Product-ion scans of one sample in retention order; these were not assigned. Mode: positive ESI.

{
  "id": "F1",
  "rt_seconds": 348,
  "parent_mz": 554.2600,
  "peaks": [[79.0683, 37], [123.0812, 49], [139.0744, 101], [145.0954, 56], [151.0726, 50], [153.0918, 66], [153.1271, 37], [167.1083, 41], [181.1292, 36], [183.1000, 43], [189.1626, 54], [193.1227, 49], [209.1169, 46], [239.1318, 54], [267.1573, 47], [281.1478, 55], [293.1665, 89], [305.1665, 41], [338.1681, 46], [377.1929, 63], [395.2071, 104], [489.2284, 41], [491.3058, 37], [498.2318, 57], [536.2569, 86], [539.4532, 60], [552.4279, 47], [554.2612, 999]]
}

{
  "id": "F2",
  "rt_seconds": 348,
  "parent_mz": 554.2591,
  "peaks": [[86.0961, 99], [137.1100, 61], [139.0744, 287], [141.0674, 53], [149.0933, 60], [153.0906, 147], [203.1375, 76], [209.1165, 50], [239.1239, 77], [242.2879, 53], [244.1289, 57], [258.7898, 69], [280.1041, 66], [305.1732, 81], [329.0644, 51], [339.1738, 90], [351.2159, 54], [377.1992, 51], [384.7875, 59], [395.2039, 107], [469.0949, 59], [505.3631, 53], [510.2713, 70], [515.3679, 51], [522.3297, 60], [536.2429, 117], [537.2512, 99], [554.2585, 999]]
}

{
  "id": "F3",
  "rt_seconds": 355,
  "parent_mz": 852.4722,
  "peaks": [[113.0598, 14], [182.0797, 7], [272.1490, 18], [273.1541, 16], [278.1377, 7], [294.1309, 83], [295.1372, 11], [309.1671, 16], [312.1425, 22], [405.2276, 22], [406.2265, 8], [423.2337, 23], [454.2974, 7], [506.2813, 7], [518.3083, 32], [519.3133, 16], [536.3204, 7], [580.3093, 55], [581.3170, 18], [608.3006, 8], [614.3640, 13], [632.3757, 19], [676.3694, 31], [677.3705, 11], [694.3787, 92], [695.3764, 26], [696.3735, 8], [852.4721, 999]]
}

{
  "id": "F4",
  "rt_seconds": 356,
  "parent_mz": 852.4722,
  "peaks": [[272.1493, 27], [273.1538, 17], [278.1385, 5], [294.1312, 58], [295.1352, 7], [309.1684, 11], [312.1429, 20], [405.2244, 10], [423.2358, 17], [424.2387, 6], [506.2708, 6], [518.3109, 31], [519.3124, 8], [580.3091, 37], [581.3162, 14], [608.2991, 5], [620.3441, 6], [632.3760, 15], [633.3828, 6], [676.3683, 21], [677.3658, 9], [694.3778, 67], [695.3821, 21], [696.3847, 9], [852.4727, 999]]
}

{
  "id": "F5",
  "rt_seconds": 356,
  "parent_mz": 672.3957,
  "peaks": [[85.0633, 13], [89.0592, 21], [95.0498, 61], [101.0206, 21], [113.0591, 645], [114.0598, 45], [123.0762, 21], [126.0934, 18], [129.0547, 71], [137.0938, 14], [144.1027, 40], [145.1044, 18], [160.0955, 79], [161.1343, 14], [186.1127, 18], [195.1356, 13], [226.1079, 85], [228.1141, 14], [235.1307, 14], [272.1492, 999], [273.1529, 173], [274.1543, 16], [333.2014, 12], [609.2789, 15], [669.3143, 54], [669.3778, 20], [670.3151, 33], [672.4015, 34]]
}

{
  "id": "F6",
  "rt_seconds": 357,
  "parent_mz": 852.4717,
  "peaks": [[113.0601, 6], [272.1486, 22], [273.1542, 18], [294.1318, 53], [295.1342, 8], [309.1672, 13], [312.1421, 16], [405.2246, 16], [423.2347, 22], [424.2415, 5], [506.2736, 6], [518.3073, 22], [519.3132, 8], [580.3098, 37], [581.3143, 10], [614.3676, 7], [620.3329, 6], [632.3745, 14], [633.3789, 6], [676.3687, 21], [677.3720, 6], [694.3768, 73], [695.3798, 26], [852.4719, 999]]
}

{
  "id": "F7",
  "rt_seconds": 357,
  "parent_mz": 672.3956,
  "peaks": [[89.0576, 17], [95.0481, 73], [113.0595, 689], [114.0611, 34], [115.0581, 25], [126.0911, 25], [129.0554, 48], [130.0609, 13], [160.0961, 65], [171.1107, 15], [223.1673, 13], [226.1075, 96], [227.1811, 32], [270.2833, 17], [272.1498, 999], [273.1529, 160], [274.1491, 17], [313.2374, 13], [372.2672, 13], [379.2386, 22], [491.3245, 13], [622.3848, 15], [668.9025, 16], [669.3109, 46], [669.4028, 15], [670.3068, 38], [670.3972, 14], [672.3986, 29]]
}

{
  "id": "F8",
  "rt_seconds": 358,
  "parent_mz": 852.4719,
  "peaks": [[272.1494, 35], [273.1497, 8], [294.1312, 51], [295.1365, 11], [309.1657, 13], [312.1404, 11], [405.2245, 13], [423.2353, 19], [518.3083, 29], [519.3163, 7], [546.3099, 6], [580.3055, 35], [581.3206, 16], [614.3658, 9], [632.3774, 13], [676.3634, 18], [677.3711, 6], [694.3748, 72], [695.3782, 26], [696.3779, 7], [852.4724, 999]]
}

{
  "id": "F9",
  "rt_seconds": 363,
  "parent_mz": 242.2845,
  "peaks": [[81.0697, 28], [95.0841, 26], [98.1018, 7], [99.0866, 6], [109.0998, 8], [123.1173, 46], [127.9619, 10], [141.1265, 117], [143.1521, 9], [155.1807, 6], [165.1434, 7], [165.1624, 5], [183.1751, 17], [207.2088, 28], [225.2210, 235], [226.2268, 31], [242.2849, 999]]
}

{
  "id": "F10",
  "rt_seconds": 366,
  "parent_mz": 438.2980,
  "peaks": [[81.0705, 51], [85.0286, 71], [117.0892, 54], [129.1042, 57], [140.0675, 96], [153.0742, 48], [155.0133, 60], [177.1609, 203], [178.1710, 56], [201.7739, 62], [241.2186, 54], [266.2847, 456], [267.2907, 85], [284.2954, 159], [287.2688, 54], [298.2000, 56], [298.6745, 49], [317.2060, 60], [319.6858, 49], [356.6742, 54], [377.2219, 80], [379.2103, 136], [379.2584, 49], [420.2846, 139], [421.3162, 85], [422.2826, 49], [436.3579, 73], [438.2998, 999]]
}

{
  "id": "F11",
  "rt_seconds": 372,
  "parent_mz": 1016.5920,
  "peaks": [[89.0584, 10], [133.0846, 20], [317.2086, 75], [405.2227, 23], [450.2116, 12], [451.2323, 12], [542.3017, 23], [546.2646, 15], [564.2789, 82], [565.2800, 22], [631.3514, 17], [636.2980, 11], [701.4008, 17], [722.3729, 999], [723.3777, 410], [724.3782, 101], [725.3728, 24], [740.3777, 20], [833.4143, 10], [1012.1268, 12], [1012.4747, 11], [1012.6055, 16], [1013.4495, 40], [1013.6089, 165], [1014.1127, 154], [1014.4698, 27], [1014.6125, 100], [1016.5899, 20]]
}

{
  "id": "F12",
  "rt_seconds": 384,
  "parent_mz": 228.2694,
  "peaks": [[228.1021, 5], [228.2347, 125], [228.2687, 999]]
}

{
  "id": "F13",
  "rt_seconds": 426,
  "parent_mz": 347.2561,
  "peaks": [[82.0731, 96], [88.0732, 93], [89.0611, 170], [91.0457, 55], [101.0599, 80], [118.0861, 122], [133.0815, 84], [133.1002, 87], [135.1261, 122], [138.1207, 61], [151.0956, 84], [159.1192, 129], [169.0315, 106], [191.1266, 58], [226.1582, 74], [229.1559, 84], [248.2019, 71], [249.1373, 58], [265.2561, 74], [279.1426, 106], [293.1142, 90], [329.2710, 58], [330.3196, 77], [345.0502, 55], [345.2400, 64], [345.3469, 61], [347.2565, 999]]
}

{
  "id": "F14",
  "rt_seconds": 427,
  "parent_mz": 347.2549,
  "peaks": [[89.0618, 68], [118.0897, 56], [146.0941, 74], [149.1030, 77], [151.0939, 83], [172.1184, 113], [177.1238, 71], [194.1327, 59], [230.1519, 98], [233.0192, 77], [235.1556, 80], [260.1459, 101], [267.2942, 86], [296.1788, 59], [298.3133, 101], [303.2834, 104], [305.2919, 77], [307.2255, 104], [317.2799, 71], [325.0771, 56], [329.1982, 59], [331.3185, 54], [333.2939, 68], [335.1967, 77], [338.2813, 71], [345.2550, 98], [345.3293, 71], [347.2542, 999]]
}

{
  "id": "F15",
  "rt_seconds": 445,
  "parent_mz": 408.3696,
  "peaks": [[85.1031, 39], [89.0587, 322], [90.0628, 16], [97.1017, 29], [100.0760, 15], [107.0726, 24], [133.0876, 171], [151.0981, 89], [177.1113, 44], [185.1328, 20], [195.1236, 302], [196.1231, 30], [197.2161, 18], [266.1812, 15], [269.1840, 30], [285.2778, 19], [303.2932, 31], [317.2778, 16], [329.3012, 22], [347.3211, 62], [348.3142, 36], [391.3419, 999], [392.3452, 290], [393.3168, 23], [406.3416, 27], [406.3781, 18], [406.4109, 20], [408.3649, 72]]
}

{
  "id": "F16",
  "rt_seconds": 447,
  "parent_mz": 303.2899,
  "peaks": [[83.0859, 44], [85.0939, 66], [89.0594, 999], [91.0636, 64], [97.0531, 103], [107.0688, 972], [108.0722, 90], [119.0821, 56], [121.0976, 90], [127.1438, 44], [129.0328, 51], [148.1265, 68], [161.1251, 42], [227.2472, 88], [241.2549, 39], [283.3149, 88], [284.2969, 83], [301.2619, 39], [303.2854, 125]]
}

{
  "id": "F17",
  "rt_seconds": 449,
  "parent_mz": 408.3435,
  "peaks": [[81.0692, 16], [82.0707, 11], [95.0870, 20], [122.0094, 13], [133.1014, 11], [134.9829, 10], [137.0982, 13], [154.0723, 16], [154.1222, 999], [155.1269, 108], [170.1534, 11], [172.1337, 34], [195.1190, 16], [209.2011, 10], [224.0712, 13], [238.2332, 13], [307.3017, 12], [317.2002, 12], [347.2847, 10], [347.3478, 12], [350.2845, 11], [361.2746, 10], [370.3636, 13], [391.3085, 12], [391.3480, 44], [393.3445, 10], [406.7532, 11], [408.3466, 277]]
}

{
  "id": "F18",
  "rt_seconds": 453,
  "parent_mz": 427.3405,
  "peaks": [[109.0988, 80], [120.0792, 56], [121.0973, 58], [127.0781, 63], [131.0827, 56], [134.0686, 62], [144.1022, 38], [145.0846, 67], [149.0950, 36], [157.0972, 38], [165.0936, 67], [173.1528, 36], [175.0839, 70], [194.1148, 46], [216.0604, 39], [216.1162, 44], [225.1321, 49], [245.1614, 44], [266.2894, 39], [280.2634, 42], [298.2749, 44], [410.3109, 45], [425.0846, 42], [425.2009, 44], [425.2952, 77], [425.3253, 114], [425.4074, 77], [427.3390, 999]]
}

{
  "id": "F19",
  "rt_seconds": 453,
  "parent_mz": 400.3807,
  "peaks": [[89.0595, 109], [95.0900, 128], [120.0757, 230], [121.0657, 456], [126.1400, 124], [129.0794, 128], [131.0433, 93], [133.0864, 102], [138.0873, 175], [147.1204, 93], [157.1270, 112], [159.1190, 153], [166.0885, 93], [168.1299, 128], [190.1494, 124], [215.1484, 182], [228.1480, 93], [233.2370, 102], [247.2444, 144], [283.2611, 124], [302.2921, 102], [341.2887, 140], [352.3612, 115], [382.3211, 124], [382.3732, 999], [383.3729, 227], [384.3691, 109], [398.2897, 115]]
}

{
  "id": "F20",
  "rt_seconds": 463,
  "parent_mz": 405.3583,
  "peaks": [[85.1010, 129], [87.0402, 21], [89.0597, 891], [90.0678, 19], [95.0882, 18], [97.1012, 40], [99.1157, 63], [107.0700, 52], [111.1146, 28], [113.1319, 23], [127.1471, 31], [133.0854, 566], [134.0928, 23], [141.1663, 49], [151.0941, 78], [165.0168, 18], [177.1120, 263], [178.1219, 20], [195.0680, 17], [195.1226, 859], [196.1252, 93], [211.2420, 19], [233.2046, 17], [255.2660, 19], [299.2928, 80], [344.3268, 26], [361.3300, 32], [405.3594, 999]]
}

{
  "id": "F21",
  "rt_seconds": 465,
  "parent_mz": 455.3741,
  "peaks": [[83.0852, 18], [95.0850, 45], [107.0862, 21], [109.1006, 273], [110.1052, 22], [119.0862, 45], [133.0852, 16], [135.1195, 15], [137.0975, 31], [153.1247, 14], [155.1053, 788], [156.1095, 75], [167.1431, 17], [170.1179, 18], [171.1102, 19], [173.1166, 999], [174.1203, 97], [187.0341, 14], [187.1075, 15], [191.1816, 17], [210.1908, 15], [265.2576, 41], [266.2513, 20], [283.2603, 71], [309.2758, 74], [438.3418, 29], [453.3421, 19], [453.3934, 26]]
}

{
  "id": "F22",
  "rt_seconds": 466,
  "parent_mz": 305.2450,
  "peaks": [[81.0707, 74], [91.0520, 127], [93.0670, 59], [95.0488, 77], [107.0857, 62], [111.0841, 74], [135.1131, 106], [149.0686, 94], [164.0451, 56], [165.1580, 106], [176.0472, 56], [192.1730, 50], [193.1076, 109], [199.1704, 62], [217.1937, 74], [225.1107, 71], [235.1517, 50], [245.1134, 74], [248.1983, 56], [250.2168, 62], [250.2621, 53], [259.2114, 74], [260.2489, 71], [265.2498, 88], [275.2422, 100], [278.2107, 74], [285.3011, 65], [305.2474, 999]]
}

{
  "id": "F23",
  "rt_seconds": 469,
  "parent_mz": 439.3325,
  "peaks": [[81.0689, 59], [93.0705, 38], [95.0848, 41], [97.1012, 53], [111.1161, 30], [118.0640, 332], [119.0699, 75], [121.1002, 57], [130.0637, 142], [157.0742, 182], [158.0600, 193], [159.0618, 53], [165.1634, 42], [175.0866, 940], [176.0882, 164], [261.2709, 38], [262.2610, 42], [265.2568, 118], [294.2790, 399], [295.2856, 42], [322.2735, 715], [323.2787, 151], [324.2806, 57], [393.3217, 41], [421.3161, 91], [437.3213, 582], [437.3953, 105], [439.3344, 999]]
}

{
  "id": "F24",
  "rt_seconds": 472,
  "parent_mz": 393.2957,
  "peaks": [[95.0844, 557], [102.0530, 480], [110.0935, 596], [111.0448, 960], [111.1123, 384], [119.0851, 538], [133.1071, 538], [135.1182, 519], [139.1119, 941], [149.1071, 403], [150.1155, 442], [151.0986, 519], [163.0731, 423], [169.1022, 576], [179.0854, 691], [186.9914, 500], [221.2281, 403], [234.1046, 365], [235.1497, 423], [264.2025, 403], [293.2466, 480], [304.3042, 826], [333.3229, 807], [364.2292, 614], [375.3384, 999], [377.2310, 519], [391.1564, 442], [391.2746, 865]]
}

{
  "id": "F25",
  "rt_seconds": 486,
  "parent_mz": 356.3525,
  "peaks": [[75.0233, 38], [83.0832, 72], [85.0997, 42], [107.0513, 23], [113.0786, 20], [113.1281, 20], [145.1009, 51], [146.0969, 24], [175.1424, 24], [193.1013, 27], [207.1310, 24], [227.1762, 25], [227.2031, 28], [228.1047, 29], [240.2673, 21], [254.2112, 25], [255.2303, 30], [277.2968, 30], [313.2960, 39], [314.2907, 37], [331.2231, 22], [331.2976, 44], [338.3466, 151], [338.8131, 26], [339.3283, 113], [340.3405, 31], [354.3160, 115], [356.3540, 999]]
}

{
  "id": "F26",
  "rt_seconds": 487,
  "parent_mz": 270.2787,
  "peaks": [[83.0870, 44], [85.1003, 45], [86.1051, 35], [97.1000, 65], [113.0582, 41], [125.1305, 24], [253.2655, 36], [268.2657, 29], [270.2805, 999]]
}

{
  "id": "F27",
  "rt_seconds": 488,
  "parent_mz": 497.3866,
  "peaks": [[81.0690, 89], [123.1149, 82], [131.0885, 54], [135.1152, 91], [137.1351, 75], [144.1039, 57], [149.1321, 59], [159.0934, 104], [163.1462, 61], [180.1535, 47], [181.1213, 69], [187.1505, 51], [193.1918, 67], [195.1195, 67], [195.1370, 77], [213.1465, 121], [221.2303, 75], [234.1304, 50], [243.1515, 57], [311.2956, 79], [317.3089, 51], [379.3188, 67], [437.3653, 51], [494.3556, 66], [494.5690, 999], [495.3613, 83], [495.3962, 91], [495.5717, 442]]
}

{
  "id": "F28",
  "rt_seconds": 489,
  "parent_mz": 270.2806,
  "peaks": [[83.0866, 82], [85.1012, 97], [86.1056, 60], [97.0991, 51], [99.1144, 49], [112.1171, 73], [140.1528, 42], [171.1170, 44], [211.1605, 40], [224.1422, 46], [270.2776, 999]]
}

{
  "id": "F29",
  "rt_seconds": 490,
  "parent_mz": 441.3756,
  "peaks": [[84.0493, 26], [119.0869, 36], [121.1007, 36], [124.1223, 25], [133.1009, 215], [145.1333, 35], [147.1173, 95], [160.1232, 27], [161.1322, 36], [163.1231, 37], [165.1341, 28], [175.1484, 46], [189.1638, 317], [190.1679, 85], [191.1747, 45], [192.1882, 25], [205.1205, 25], [235.1695, 966], [236.1706, 172], [245.2261, 41], [288.2551, 25], [311.3004, 36], [329.2480, 31], [381.1769, 33], [438.5049, 45], [439.4401, 25], [439.5039, 42], [441.3718, 999]]
}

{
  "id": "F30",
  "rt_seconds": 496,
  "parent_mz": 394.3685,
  "peaks": [[81.0705, 55], [95.0853, 50], [107.0849, 43], [125.0567, 35], [126.0535, 23], [130.1231, 999], [131.1249, 77], [133.0423, 21], [135.1165, 22], [154.1219, 99], [166.9676, 24], [167.0176, 27], [178.1191, 21], [187.1163, 26], [187.1354, 24], [220.0509, 23], [229.2005, 22], [237.2135, 21], [240.2734, 26], [247.2376, 24], [282.0348, 29], [374.3225, 33], [375.2062, 52], [375.3458, 38], [392.2739, 30], [392.3160, 51], [392.3562, 596], [394.3699, 700]]
}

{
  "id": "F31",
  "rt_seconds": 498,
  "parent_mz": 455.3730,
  "peaks": [[93.0477, 57], [109.1015, 308], [110.1059, 173], [152.0187, 55], [155.1083, 800], [156.1084, 219], [159.8692, 55], [173.1178, 999], [174.1185, 159], [245.2149, 54], [264.2699, 962], [265.2729, 130], [282.2787, 225], [283.2545, 63], [307.3134, 60], [393.3543, 57], [410.3587, 58], [419.4032, 83], [425.4128, 55], [436.4173, 215], [437.3428, 52], [437.4151, 185], [439.3548, 63], [452.4135, 63], [452.5275, 57], [453.3286, 173], [453.3849, 63], [455.3727, 897]]
}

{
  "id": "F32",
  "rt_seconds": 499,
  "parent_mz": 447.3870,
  "peaks": [[117.0715, 87], [120.0826, 114], [136.0753, 87], [139.0726, 162], [146.0772, 119], [149.0433, 90], [149.0974, 90], [165.0894, 119], [175.1070, 85], [175.1488, 125], [177.0932, 151], [180.0690, 87], [191.1388, 95], [211.2430, 101], [217.1074, 135], [221.1564, 117], [348.3311, 90], [400.3570, 281], [401.3641, 132], [411.3616, 103], [416.3539, 132], [428.3625, 193], [429.3120, 119], [429.3667, 384], [430.3839, 172], [445.2360, 156], [445.3841, 154], [447.3811, 999]]
}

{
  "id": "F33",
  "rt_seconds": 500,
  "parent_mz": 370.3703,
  "peaks": [[81.0676, 95], [95.0870, 62], [107.0817, 60], [109.0989, 47], [117.0800, 52], [124.0831, 39], [147.0790, 75], [156.1373, 51], [176.0619, 47], [177.1602, 37], [189.1160, 64], [203.1326, 37], [203.1752, 37], [211.1057, 41], [243.2110, 45], [271.2353, 65], [278.2953, 39], [280.2627, 73], [284.6890, 54], [309.2887, 47], [311.2912, 73], [352.3568, 999], [353.3654, 153], [355.6769, 45], [367.3224, 39], [368.2728, 58], [368.3252, 60], [370.3750, 170]]
}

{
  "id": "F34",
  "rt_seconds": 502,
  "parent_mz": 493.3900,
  "peaks": [[81.0701, 770], [91.0551, 806], [97.1013, 999], [108.0827, 373], [109.1033, 542], [117.0663, 445], [117.0910, 818], [125.1320, 566], [133.0959, 626], [139.1088, 409], [143.1104, 409], [149.0165, 397], [166.0859, 433], [180.1056, 397], [180.9533, 361], [195.1419, 999], [201.1640, 385], [203.1846, 518], [245.2248, 481], [273.9022, 457], [369.1935, 421], [394.3166, 421], [433.3329, 505], [434.3436, 433], [453.2658, 373], [490.3896, 529], [491.3943, 842], [491.4753, 445]]
}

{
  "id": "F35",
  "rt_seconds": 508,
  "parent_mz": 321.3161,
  "peaks": [[83.0851, 65], [85.0627, 48], [85.1001, 61], [86.1007, 84], [111.1184, 53], [113.0945, 97], [123.1164, 95], [125.1366, 50], [132.0849, 46], [135.1151, 78], [137.0640, 59], [149.1308, 93], [155.1808, 48], [163.1465, 114], [167.1474, 61], [179.1422, 50], [189.1288, 40], [193.1935, 44], [205.2028, 42], [207.2127, 55], [259.0869, 40], [268.2898, 38], [303.2271, 44], [303.2917, 38], [303.3236, 67], [319.2218, 74], [319.2583, 44], [321.3200, 999]]
}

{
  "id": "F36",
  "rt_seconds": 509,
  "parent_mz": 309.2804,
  "peaks": [[85.0641, 28], [93.0664, 72], [95.0851, 75], [98.1037, 43], [109.1007, 43], [115.0514, 39], [119.0878, 35], [121.1040, 104], [125.0950, 48], [137.1333, 45], [149.1295, 65], [152.0747, 35], [154.1288, 29], [156.1004, 48], [175.1496, 35], [179.1846, 30], [180.1741, 29], [193.1190, 45], [221.1976, 32], [225.1876, 29], [245.2174, 36], [263.2437, 110], [266.2644, 35], [291.2491, 28], [292.2953, 51], [305.7673, 29], [307.1885, 28], [307.3123, 999]]
}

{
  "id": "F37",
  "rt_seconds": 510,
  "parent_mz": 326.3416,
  "peaks": [[107.0863, 27], [113.9071, 23], [117.0709, 20], [129.0707, 18], [158.1499, 38], [159.1227, 14], [165.1303, 16], [171.0885, 26], [186.2225, 18], [186.9286, 18], [187.0789, 13], [189.1079, 15], [189.1618, 18], [197.1293, 17], [201.1608, 16], [215.1802, 13], [220.1176, 14], [243.1124, 15], [243.2125, 24], [256.1644, 18], [283.3086, 15], [284.2938, 235], [286.3023, 31], [287.2916, 20], [297.7093, 15], [324.2215, 14], [324.3303, 36], [326.3433, 999]]
}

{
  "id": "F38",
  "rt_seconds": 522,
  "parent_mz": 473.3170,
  "peaks": [[135.0821, 66], [164.0768, 65], [165.0933, 115], [166.0873, 129], [170.9803, 69], [204.0850, 334], [205.0862, 453], [205.2029, 63], [206.0700, 76], [206.0959, 90], [209.0860, 66], [217.0904, 73], [233.0786, 87], [234.0927, 173], [242.2408, 68], [245.0763, 92], [311.2893, 71], [428.2963, 368], [430.3087, 881], [431.3120, 268], [432.3208, 90], [452.4429, 199], [453.4456, 71], [470.4666, 165], [471.3258, 95], [471.3671, 71], [471.4673, 86], [473.3169, 999]]
}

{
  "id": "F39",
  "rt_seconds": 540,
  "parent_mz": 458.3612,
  "peaks": [[105.0713, 25], [109.1023, 32], [131.0029, 37], [151.0744, 24], [167.0540, 29], [169.1567, 32], [177.0889, 24], [178.0872, 156], [182.0943, 36], [189.0911, 30], [195.1126, 25], [202.0829, 47], [206.1227, 25], [210.0815, 33], [219.0822, 34], [232.1271, 27], [244.0493, 28], [311.3163, 32], [348.1752, 31], [396.3449, 29], [400.3826, 25], [412.3638, 25], [430.3657, 60], [438.3314, 37], [440.3591, 42], [441.3083, 32], [441.3521, 27], [458.3630, 999]]
}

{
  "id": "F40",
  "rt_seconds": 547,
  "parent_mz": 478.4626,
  "peaks": [[85.1003, 26], [98.9837, 999], [116.9951, 65], [165.0908, 23], [166.0954, 32], [236.2364, 60], [237.2363, 29], [238.2526, 18], [239.2578, 17], [250.2527, 233], [251.2590, 46], [254.2492, 25], [264.2694, 18], [267.1734, 133], [268.1733, 23], [268.2650, 45], [271.2831, 18], [308.2063, 19], [431.3527, 37], [432.3532, 20], [435.3610, 123], [436.3648, 37], [437.3543, 17], [448.4460, 18], [460.4555, 20], [461.4498, 17], [476.4344, 35], [478.4609, 133]]
}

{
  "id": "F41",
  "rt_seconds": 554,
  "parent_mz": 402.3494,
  "peaks": [[89.0573, 9], [108.0545, 8], [121.0648, 9], [135.1054, 10], [136.0523, 103], [137.0345, 10], [137.0586, 323], [138.0674, 147], [138.1300, 10], [139.0716, 16], [149.0916, 19], [150.0661, 42], [151.0698, 9], [159.0817, 11], [162.0660, 24], [163.0747, 32], [177.0912, 239], [177.1303, 9], [178.0953, 26], [179.1019, 8], [191.1058, 35], [192.1144, 12], [206.1283, 11], [385.3541, 9], [400.2348, 11], [400.2827, 15], [400.3884, 11], [402.3499, 999]]
}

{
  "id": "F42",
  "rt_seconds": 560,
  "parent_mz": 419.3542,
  "peaks": [[86.0961, 17], [98.9852, 59], [106.0633, 24], [107.9005, 26], [117.0001, 33], [123.1146, 19], [125.0600, 23], [141.0515, 43], [142.0625, 26], [151.1320, 48], [152.0702, 37], [153.0091, 38], [153.0551, 999], [154.0585, 86], [171.1192, 14], [200.1411, 17], [237.1453, 25], [280.2592, 17], [293.2867, 17], [305.2905, 22], [308.3116, 16], [329.3274, 44], [356.2131, 18], [389.7988, 16], [403.3953, 29], [417.3022, 23], [417.3530, 30], [419.3552, 794]]
}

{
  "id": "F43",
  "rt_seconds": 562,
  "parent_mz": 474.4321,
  "peaks": [[98.9834, 999], [116.9896, 55], [154.1210, 179], [163.0620, 53], [165.1343, 58], [166.1253, 103], [177.0930, 53], [189.1231, 63], [203.1112, 71], [206.1279, 58], [208.1360, 75], [236.2376, 888], [237.2401, 91], [264.2666, 209], [267.1719, 129], [320.3452, 55], [363.3720, 60], [431.3530, 503], [432.3545, 88], [432.3840, 63], [435.3596, 252], [436.3638, 55], [453.4204, 60], [471.3255, 75], [472.2440, 70], [472.3228, 56], [472.3784, 134], [474.4314, 660]]
}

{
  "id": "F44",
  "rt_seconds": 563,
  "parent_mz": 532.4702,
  "peaks": [[90.0498, 18], [95.0578, 24], [97.0765, 17], [101.0699, 47], [102.0734, 29], [151.0768, 35], [161.1325, 18], [165.0906, 20], [187.1136, 23], [207.0942, 33], [219.1436, 19], [251.1083, 23], [262.2555, 32], [264.1107, 21], [265.2636, 20], [282.2760, 62], [294.2738, 18], [427.7472, 19], [434.3008, 34], [491.4264, 21], [500.3766, 21], [515.5092, 19], [516.4727, 22], [518.4885, 25], [529.4624, 20], [529.5237, 32], [530.4070, 31], [532.4691, 999]]
}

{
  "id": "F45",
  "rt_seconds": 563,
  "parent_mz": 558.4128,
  "peaks": [[81.0693, 46], [109.1018, 29], [124.0869, 133], [125.0842, 30], [165.0904, 205], [203.1108, 33], [240.2711, 44], [252.2689, 107], [253.2700, 70], [266.2840, 55], [268.2590, 56], [270.2786, 354], [271.2818, 34], [284.2923, 68], [288.2881, 63], [312.2944, 37], [512.3988, 35], [520.5096, 176], [521.5192, 59], [538.5210, 591], [539.5231, 168], [540.5247, 54], [542.4191, 92], [555.4518, 43], [555.4923, 32], [556.4592, 58], [556.5287, 999], [558.4151, 461]]
}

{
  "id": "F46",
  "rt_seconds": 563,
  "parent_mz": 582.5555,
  "peaks": [[97.1022, 70], [109.1022, 88], [125.0950, 39], [125.1327, 42], [133.0996, 45], [163.1487, 47], [169.1541, 37], [177.1620, 49], [179.1447, 42], [183.1382, 203], [221.2259, 41], [247.2447, 40], [251.2367, 58], [262.2606, 38], [263.2365, 56], [265.2549, 55], [279.2329, 232], [280.2364, 71], [281.2460, 44], [282.2797, 999], [283.2822, 188], [297.2412, 257], [298.2513, 85], [299.2631, 61], [564.5284, 47], [579.5252, 45], [580.4643, 42], [580.5311, 41]]
}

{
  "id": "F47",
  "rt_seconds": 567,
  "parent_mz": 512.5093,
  "peaks": [[224.2365, 83], [225.2396, 26], [232.1347, 29], [236.2372, 999], [237.2390, 218], [238.2501, 38], [242.2471, 153], [248.0929, 26], [252.2692, 166], [253.2738, 51], [254.2484, 91], [255.2487, 30], [264.2678, 333], [265.2726, 38], [270.2798, 341], [282.2754, 27], [288.2842, 57], [474.4640, 64], [476.4787, 35], [477.4796, 28], [492.4774, 660], [493.4791, 268], [494.4923, 624], [495.4970, 191], [509.5876, 32], [510.3975, 59], [510.4328, 34], [512.5035, 706]]
}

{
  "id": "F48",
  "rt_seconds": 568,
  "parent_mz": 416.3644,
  "peaks": [[87.0429, 21], [120.0870, 19], [122.0747, 22], [123.0788, 32], [135.0828, 31], [138.0664, 28], [149.0980, 28], [150.0664, 216], [151.0755, 702], [152.0748, 55], [153.0866, 18], [158.0686, 25], [163.0681, 45], [164.0837, 72], [176.0883, 22], [177.0933, 40], [181.1234, 21], [189.1202, 22], [191.1072, 158], [197.2204, 18], [205.1215, 54], [348.3565, 21], [365.2250, 19], [371.2337, 21], [373.3198, 37], [396.3742, 19], [414.3858, 51], [416.3658, 999]]
}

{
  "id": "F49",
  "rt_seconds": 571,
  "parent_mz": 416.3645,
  "peaks": [[85.0997, 35], [97.1021, 36], [120.9653, 33], [122.0555, 40], [122.0720, 34], [131.0835, 50], [135.0826, 33], [137.0545, 31], [150.0640, 130], [151.0746, 999], [152.0791, 111], [160.0851, 30], [162.0781, 29], [163.0733, 58], [164.0869, 76], [173.1027, 30], [177.0925, 39], [178.0935, 26], [187.1055, 26], [191.1080, 245], [224.0123, 36], [245.2248, 34], [270.8322, 37], [277.2932, 29], [304.2939, 46], [414.3233, 31], [414.4139, 31], [416.3633, 889]]
}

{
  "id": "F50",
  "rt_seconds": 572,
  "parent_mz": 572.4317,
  "peaks": [[139.0833, 24], [192.0663, 55], [193.0458, 41], [202.0969, 22], [205.0740, 53], [217.0874, 37], [233.0641, 21], [235.0853, 39], [260.1195, 48], [264.2661, 23], [265.2726, 31], [274.2124, 37], [290.2124, 22], [292.2300, 93], [293.2211, 49], [307.1480, 21], [384.3383, 21], [428.3718, 24], [526.4209, 62], [527.4322, 59], [533.5140, 23], [551.5303, 70], [556.4387, 93], [557.4351, 28], [569.3029, 23], [569.4794, 44], [570.4362, 32], [572.4327, 999]]
}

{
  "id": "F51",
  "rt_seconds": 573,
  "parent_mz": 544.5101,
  "peaks": [[111.0950, 40], [116.0711, 338], [165.0909, 999], [166.0923, 71], [190.1002, 62], [205.1235, 86], [252.2706, 73], [253.2704, 43], [262.2538, 207], [262.8799, 48], [264.2680, 951], [265.2715, 178], [266.2764, 53], [282.2788, 172], [283.2808, 47], [291.2171, 48], [429.3761, 61], [463.3814, 40], [479.3308, 48], [499.3742, 41], [514.4988, 43], [526.4989, 93], [530.4122, 39], [541.4236, 73], [541.8990, 61], [542.4163, 143], [542.5176, 43], [544.5140, 549]]
}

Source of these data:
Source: Homo sapiens
Acquired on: maXis impact HD
Run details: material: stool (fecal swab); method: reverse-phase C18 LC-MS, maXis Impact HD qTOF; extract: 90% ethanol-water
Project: American Gut Phase 1 - Metabolomics
